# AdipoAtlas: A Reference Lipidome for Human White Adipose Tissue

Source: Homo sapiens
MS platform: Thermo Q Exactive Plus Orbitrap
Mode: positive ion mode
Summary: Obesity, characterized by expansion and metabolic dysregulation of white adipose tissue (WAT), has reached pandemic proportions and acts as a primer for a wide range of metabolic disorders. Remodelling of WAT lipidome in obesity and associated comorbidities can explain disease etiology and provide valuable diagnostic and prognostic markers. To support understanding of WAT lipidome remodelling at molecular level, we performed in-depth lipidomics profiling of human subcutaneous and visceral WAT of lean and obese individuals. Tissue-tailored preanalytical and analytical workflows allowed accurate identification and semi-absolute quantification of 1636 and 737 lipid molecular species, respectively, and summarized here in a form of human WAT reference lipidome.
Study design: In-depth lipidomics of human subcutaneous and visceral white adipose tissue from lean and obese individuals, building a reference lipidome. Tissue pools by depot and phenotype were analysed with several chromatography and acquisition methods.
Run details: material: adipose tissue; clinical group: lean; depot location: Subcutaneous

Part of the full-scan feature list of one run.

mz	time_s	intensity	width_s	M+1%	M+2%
141.000	1579	5.6e6	3	-	-
223.096	1580	1.5e6	6	-	-
160.023	1580	8.8e5	13	9	-
114.092	1581	1.6e6	13	-	-
906.848	1581	1.4e6	13	70	-
911.803	1582	1.2e6	14	61	22
101.080	1582	5.2e5	5	-	-
102.128	1583	5.1e5	4	-	-
177.055	1583	3.0e6	3	-	-
215.089	1583	1.9e6	25	-	-
223.096	1583	1.5e6	3	-	-
170.066	1583	7.2e5	9	-	-
159.030	1584	1.4e6	8	-	-
144.982	1585	3.8e6	10	-	-
101.080	1587	5.9e5	5	-	-
102.092	1588	4.4e6	12	-	-
144.982	1588	3.8e6	2	-	-
121.123	1588	1.9e6	6	-	-
149.023	1589	2.8e6	6	-	-
214.085	1589	2.1e6	15	-	-
102.128	1589	5.9e5	13	-	-
158.964	1590	1.1e6	72	-	-
114.092	1591	1.5e6	3	-	-
144.982	1592	3.8e6	5	-	-
141.000	1592	5.2e6	7	-	-
125.986	1592	9.5e5	31	-	-
223.096	1593	1.6e6	11	-	-
114.092	1593	1.4e6	4	-	-
146.980	1593	1.8e6	81	-	-
159.030	1594	1.2e6	2	-	-
160.023	1594	8.5e5	13	-	-
119.086	1594	5.7e5	512	-	-
102.092	1595	2.4e6	4	-	-
223.096	1596	1.5e6	2	-	-
177.055	1597	3.0e6	12	-	-
214.095	1597	1.7e6	12	-	-
159.030	1597	1.2e6	3	-	-
232.119	1597	1.1e6	454	-	-
214.085	1599	1.9e6	7	-	-
214.085	1600	2.0e6	4	-	-
214.084	1603	2.1e6	13	-	-
215.089	1603	1.7e6	6	-	-
159.030	1603	1.2e6	6	-	-
103.956	1603	7.6e5	127	-	-
101.080	1604	6.0e5	25	-	-
149.023	1604	3.0e6	12	-	-
114.092	1606	1.6e6	15	-	-
102.128	1606	5.4e5	18	-	-
102.092	1606	3.0e6	7	-	-
121.123	1608	2.1e6	7	-	-
591.496	1608	8.0e5	112	-	-
577.480	1608	5.6e5	109	-	-
170.066	1608	7.8e5	25	-	-
144.982	1609	4.2e6	18	-	-
149.023	1609	2.5e6	3	-	-
216.923	1610	1.0e6	10	-	-
223.096	1610	1.5e6	6	-	-
141.000	1611	5.5e6	7	-	-
159.011	1611	3.1e6	19	-	-
149.023	1611	2.8e6	38	-	-
160.023	1611	8.9e5	20	10	-
215.089	1613	1.7e6	26	-	-
223.096	1613	1.6e6	4	-	-
102.092	1615	3.2e6	9	-	-
170.066	1615	7.6e5	28	-	-
200.074	1617	7.0e5	83	-	-
101.080	1617	6.7e5	29	-	-
214.084	1617	1.9e6	21	-	-
114.092	1617	1.5e6	12	-	-
125.986	1617	9.6e5	6	-	-
141.000	1618	5.7e6	3	-	-
177.055	1618	3.0e6	6	-	-
159.030	1618	1.2e6	8	-	-
214.095	1618	1.7e6	10	-	-
214.085	1618	1.5e6	9	-	-
216.923	1618	9.7e5	5	-	-
121.123	1619	1.9e6	12	-	-
223.096	1619	1.5e6	4	-	-
145.017	1622	1.0e6	44	7	-
141.000	1623	5.3e6	5	-	-
214.095	1623	1.5e6	17	-	-
160.023	1624	8.6e5	2	-	-
177.055	1625	3.0e6	4	-	-
102.092	1625	2.0e6	7	-	-
121.123	1626	2.0e6	5	-	-
223.096	1626	1.6e6	6	-	-
196.170	1626	6.1e5	891	-	-
216.923	1628	1.1e6	4	-	-
125.986	1628	1.1e6	12	-	-
177.055	1629	3.0e6	3	-	-
159.030	1629	1.3e6	18	-	-
159.031	1630	1.1e6	4	-	-
160.023	1631	8.5e5	9	-	-
121.123	1633	2.1e6	15	-	-
201.058	1633	4.9e5	200	-	-
223.096	1633	1.5e6	6	-	-
217.089	1634	1.4e6	49	-	-
189.097	1634	8.9e5	180	-	-
103.112	1635	5.5e5	285	-	-
177.055	1636	3.1e6	8	-	-
102.092	1636	3.0e6	17	-	-
223.096	1637	1.4e6	2	-	-
158.154	1637	8.3e5	33	-	-
141.000	1638	5.4e6	5	-	-
215.087	1638	9.7e5	22	-	-
160.023	1640	9.0e5	18	-	-
1389.382	1641	4.9e5	24	-	-
214.084	1641	1.8e6	9	-	-
223.096	1641	1.5e6	7	-	-
159.011	1642	3.2e6	42	-	-
1388.883	1643	5.0e5	21	101	-
177.055	1643	3.1e6	4	-	-
216.923	1644	9.8e5	21	-	-
216.923	1645	9.3e5	3	-	-
177.055	1646	3.0e6	4	-	-
141.000	1646	5.5e6	6	-	-
226.951	1647	5.3e6	127	-	-
158.964	1647	1.4e6	18	-	-
294.939	1647	5.2e5	157	-	-
236.071	1647	3.4e6	121	-	-
215.089	1647	1.8e6	28	-	-
430.914	1647	1.0e6	157	12	-
498.901	1647	5.7e5	157	-	-
114.092	1648	1.6e6	37	-	-
362.926	1648	1.1e6	159	-	-
102.128	1648	7.2e5	36	-	-
492.884	1648	5.3e5	8	-	-
252.045	1649	1.7e6	9	-	-
166.011	1649	7.6e5	5	-	-
170.066	1649	1.7e6	5	-	-
164.921	1649	7.3e5	7	-	-
272.944	1649	6.0e5	8	16	15
102.092	1650	3.4e6	24	7	-
189.097	1650	1.7e6	8	7	15
424.897	1650	7.3e5	11	-	-
356.909	1650	7.3e5	15	-	-
103.956	1650	3.5e6	6	-	-
288.922	1650	2.2e6	9	5	-
113.108	1650	5.5e5	8	-	-
194.118	1650	5.5e5	12	-	-
141.000	1651	5.2e6	17	-	-
220.935	1651	1.5e6	9	-	-
152.947	1651	9.6e5	16	-	-
105.954	1651	4.2e6	2	-	-
418.880	1651	7.7e5	5	-	-
486.867	1651	5.0e5	4	-	-
131.962	1652	6.8e5	2	-	-
350.892	1652	1.3e6	6	7	-
300.915	1653	6.6e5	11	-	-
123.965	1654	5.0e6	3	-	-
480.850	1654	6.4e5	7	16	-
335.032	1654	4.9e5	7	-	-
205.075	1654	5.4e6	8	9	-
163.028	1654	4.3e6	10	-	-
131.962	1654	1.7e6	3	-	-
282.905	1654	1.4e6	10	-	-
223.085	1654	1.1e6	7	8	-
274.975	1655	9.7e5	10	9	-
171.185	1655	4.8e5	2	-	-
412.863	1655	8.2e5	9	-	-
542.821	1655	6.0e5	8	-	-
183.044	1655	5.6e5	11	-	-
342.963	1655	4.9e5	6	-	-
246.101	1656	1.0e6	5	-	-
316.002	1656	6.9e5	10	-	-
144.979	1656	2.0e6	4	-	-
204.054	1656	1.6e6	11	-	-
292.986	1656	8.6e5	9	-	-
131.962	1657	3.4e6	6	-	-
143.997	1657	2.9e6	8	8	7
214.917	1657	2.0e6	9	-	-
233.915	1657	7.3e5	17	-	-
165.016	1658	1.8e6	15	-	-
242.881	1658	1.6e6	15	-	-
474.833	1658	9.9e5	7	14	-
344.875	1658	8.0e5	10	-	-
133.960	1658	1.6e6	5	-	-
362.886	1658	6.3e5	8	-	-
246.876	1658	5.2e5	13	-	-
244.879	1659	1.3e6	13	-	-
140.997	1659	6.3e5	6	-	-
129.979	1659	5.8e5	9	-	-
255.944	1659	1.5e6	11	7	-
104.959	1659	1.3e6	9	-	-
232.928	1659	1.1e6	10	-	-
273.955	1659	8.1e5	10	-	-
235.913	1659	7.6e5	15	-	-
185.023	1659	7.1e5	10	-	-
224.128	1660	1.7e6	17	14	-
146.977	1660	1.6e6	6	-	-
227.070	1660	6.4e5	9	-	-
122.987	1660	5.0e5	10	-	-
149.953	1661	1.7e6	13	-	-
214.095	1661	9.2e5	9	-	-
266.961	1661	7.6e5	11	-	-
131.962	1662	3.8e6	10	4	48
151.950	1662	9.1e5	15	18	85
268.960	1662	7.5e5	11	-	-
143.997	1662	2.0e6	4	-	-
145.979	1663	3.4e6	17	-	-
254.907	1663	1.6e6	14	-	-
147.977	1663	1.4e6	23	9	-
192.976	1663	8.8e5	10	23	57
144.749	1663	7.2e5	21	-	-
145.215	1663	6.1e5	20	-	-
210.010	1663	5.1e5	7	-	-
224.914	1663	1.7e6	13	-	-
190.979	1663	1.5e6	10	-	-
278.911	1663	5.1e5	20	-	-
106.958	1664	5.8e5	19	-	-
145.039	1664	5.7e5	17	-	-
144.985	1664	2.8e6	10	-	-
226.913	1664	1.6e6	13	-	-
252.909	1665	1.9e6	13	-	-
143.997	1665	1.5e6	4	18	-
146.978	1665	1.4e6	3	-	-
144.979	1665	3.4e6	10	-	-
148.953	1666	9.9e5	20	-	-
189.980	1666	8.8e5	25	-	-
141.000	1668	3.5e6	6	-	-
118.065	1669	2.2e6	10	-	-
131.962	1673	2.5e6	11	-	-
214.084	1673	7.3e5	10	-	-
152.947	1673	5.4e5	47	-	-
100.076	1674	5.7e6	4	-	-
141.000	1674	2.7e6	34	-	-
214.085	1674	6.9e5	5	-	-
214.095	1674	6.8e5	10	-	-
102.092	1675	1.8e6	4	-	-
102.092	1676	1.7e6	2	-	-
214.095	1678	6.7e5	11	-	-
114.092	1679	7.1e5	5	-	-
102.092	1679	1.7e6	3	-	-
166.011	1680	1.6e6	10	-	-
147.984	1682	3.4e6	2	-	-
146.977	1683	4.9e5	4	-	-
102.092	1684	2.0e6	4	-	-
114.092	1684	7.7e5	6	-	-
101.080	1685	5.9e5	9	-	-
118.065	1685	2.2e6	22	11	-
123.965	1686	4.1e6	16	-	-
214.084	1687	7.9e5	11	-	-
167.013	1688	1.3e6	5	-	-
101.080	1688	5.6e5	3	-	-
105.954	1690	5.2e6	2	-	-
147.984	1691	2.2e6	6	-	-
164.013	1691	1.5e6	4	-	-
114.092	1691	7.3e5	5	-	-
102.092	1691	2.2e6	10	-	-
100.076	1694	5.7e6	3	-	-
164.013	1694	1.3e6	3	-	-
214.084	1695	7.4e5	8	-	-
214.095	1696	5.8e5	16	-	-
102.092	1698	2.0e6	13	-	-
164.013	1698	1.1e6	2	-	-
121.966	1698	5.1e6	3	-	-
105.954	1699	4.4e6	2	-	-
164.013	1699	9.9e5	7	-	-
214.084	1699	6.9e5	6	-	-
100.076	1700	5.7e6	7	-	-
121.966	1700	5.0e6	2	-	-
220.935	1700	6.7e5	49	-	-
214.095	1700	5.9e5	8	-	-
121.966	1702	4.6e6	9	-	-
145.979	1702	5.6e5	17	-	-
214.084	1703	6.5e5	7	-	-
167.013	1706	1.5e6	6	-	-
141.000	1709	2.2e6	5	-	-
105.954	1710	3.0e6	5	-	-
164.921	1710	6.6e5	46	-	-
164.013	1711	7.4e5	5	-	-
114.092	1711	8.1e5	7	-	-
125.986	1712	1.9e6	3	-	-
102.092	1712	2.2e6	6	-	-
167.013	1712	1.2e6	6	-	-
105.954	1713	2.7e6	3	-	-
214.094	1713	5.6e5	6	-	-
102.092	1714	1.5e6	3	-	-
214.084	1715	6.1e5	11	-	-
100.076	1716	5.3e6	4	-	-
141.000	1717	2.5e6	9	-	-
118.065	1717	2.1e6	26	-	-
214.085	1717	7.7e5	2	-	-
103.956	1718	5.2e6	3	-	-
214.084	1718	6.8e5	11	-	-
167.013	1719	1.3e6	16	-	-
164.013	1719	5.8e5	14	-	-
100.076	1720	5.5e6	5	-	-
214.095	1723	6.0e5	21	-	-
105.954	1724	2.2e6	2	-	-
123.965	1725	1.2e6	12	-	-
105.954	1726	1.9e6	3	-	-
100.076	1726	5.3e6	2	9	1
214.084	1728	6.1e5	12	-	-
164.921	1732	6.7e5	147	-	-
102.092	1732	2.1e6	18	9	-
167.013	1732	1.1e6	12	-	-
114.092	1732	8.4e5	21	-	-
149.023	1732	5.1e5	18	-	-
100.076	1734	5.3e6	3	-	-
105.954	1734	1.7e6	4	-	-
103.956	1734	4.0e6	9	-	-
141.000	1734	2.4e6	6	-	-
214.095	1734	5.8e5	21	-	-
100.076	1737	5.6e6	2	9	-
100.076	1738	5.7e6	3	-	-
214.084	1738	5.6e5	11	-	-
149.023	1738	5.1e5	4	-	-
105.954	1740	1.4e6	5	-	-
123.965	1740	8.6e5	6	-	-
100.076	1740	5.3e6	2	-	-
114.092	1741	7.6e5	9	-	-
100.076	1741	5.5e6	6	-	-
177.055	1741	5.1e5	57	-	-
141.000	1742	2.4e6	8	-	-
171.149	1742	5.3e5	22	-	-
226.951	1742	5.1e5	10	-	-
141.000	1745	2.4e6	4	-	-
123.965	1745	8.6e5	3	-	-
214.084	1745	5.6e5	6	-	-
214.095	1745	5.3e5	20	11	-
149.023	1745	5.0e5	7	-	-
105.954	1745	1.4e6	3	-	-
215.089	1745	7.2e5	192	-	-
149.023	1747	6.0e5	4	-	-
123.965	1748	8.1e5	6	-	-
141.000	1752	2.5e6	8	-	-
114.092	1753	7.7e5	5	-	-
167.013	1753	1.3e6	9	-	-
102.092	1754	2.1e6	59	-	-
123.965	1758	7.7e5	11	-	-
171.149	1758	5.5e5	13	-	-
214.084	1758	6.9e5	15	-	-
214.095	1760	6.0e5	15	10	-
214.084	1761	5.3e5	7	-	-
149.023	1762	5.4e5	12	-	-
103.956	1763	2.8e6	4	-	-
114.092	1764	7.9e5	19	-	-
100.076	1765	5.6e6	5	8	1
125.986	1765	1.7e6	102	-	-
167.013	1765	1.1e6	18	-	-
100.076	1766	4.9e6	3	10	1
123.965	1768	6.8e5	6	-	-
171.149	1768	5.5e5	5	-	-
226.951	1768	5.4e5	20	-	-
103.956	1769	2.6e6	7	-	-
149.023	1769	5.0e5	3	-	-
158.027	1770	5.7e6	2	-	-
100.076	1770	4.9e6	3	-	-
100.076	1770	5.1e6	3	-	-
123.965	1770	6.7e5	5	-	-
226.951	1770	5.1e5	10	-	-
214.084	1771	5.6e5	9	-	-
171.149	1772	5.0e5	5	-	-
100.076	1772	5.5e6	6	-	-
214.095	1774	6.5e5	6	10	-
141.000	1775	2.5e6	14	-	-
118.065	1775	2.1e6	89	-	-
123.965	1775	6.8e5	5	-	-
214.084	1775	6.7e5	10	-	-
167.013	1776	1.1e6	14	-	-
114.092	1776	8.2e5	15	-	-
101.080	1777	5.4e5	23	-	-
149.023	1777	5.4e5	7	-	-
214.095	1778	6.4e5	10	-	-
100.076	1779	5.6e6	4	-	-
158.027	1782	4.9e6	2	-	-
100.076	1783	4.9e6	2	-	-
123.965	1783	6.0e5	6	-	-
141.000	1784	2.6e6	6	-	-
105.954	1784	1.0e6	7	-	-
214.084	1785	6.1e5	5	-	-
123.965	1786	5.8e5	4	-	-
103.956	1786	2.4e6	4	-	-
226.951	1786	5.3e5	8	-	-
149.023	1787	4.8e5	11	-	-
167.013	1787	1.1e6	3	-	-
141.000	1789	2.6e6	5	-	-
100.076	1790	5.2e6	5	-	-
103.956	1792	2.1e6	7	-	-
171.149	1792	5.4e5	8	-	-
123.965	1793	6.2e5	5	-	-
214.084	1793	5.9e5	9	-	-
141.000	1795	2.4e6	3	-	-
214.095	1795	5.9e5	18	-	-
123.965	1795	5.3e5	7	-	-
102.092	1796	1.9e6	10	-	-
100.076	1796	5.5e6	5	-	-
141.000	1797	2.4e6	3	-	-
220.935	1797	7.0e5	117	-	-
141.000	1799	2.4e6	3	-	-
105.954	1799	8.4e5	4	-	-
114.092	1799	7.5e5	10	-	-
214.085	1799	6.4e5	13	-	-
100.076	1800	5.4e6	3	-	-
103.956	1801	2.1e6	13	-	-
105.954	1802	8.5e5	5	-	-
101.080	1802	4.8e5	4	-	-
214.095	1805	5.5e5	12	-	-
145.986	1807	5.8e5	4	-	-
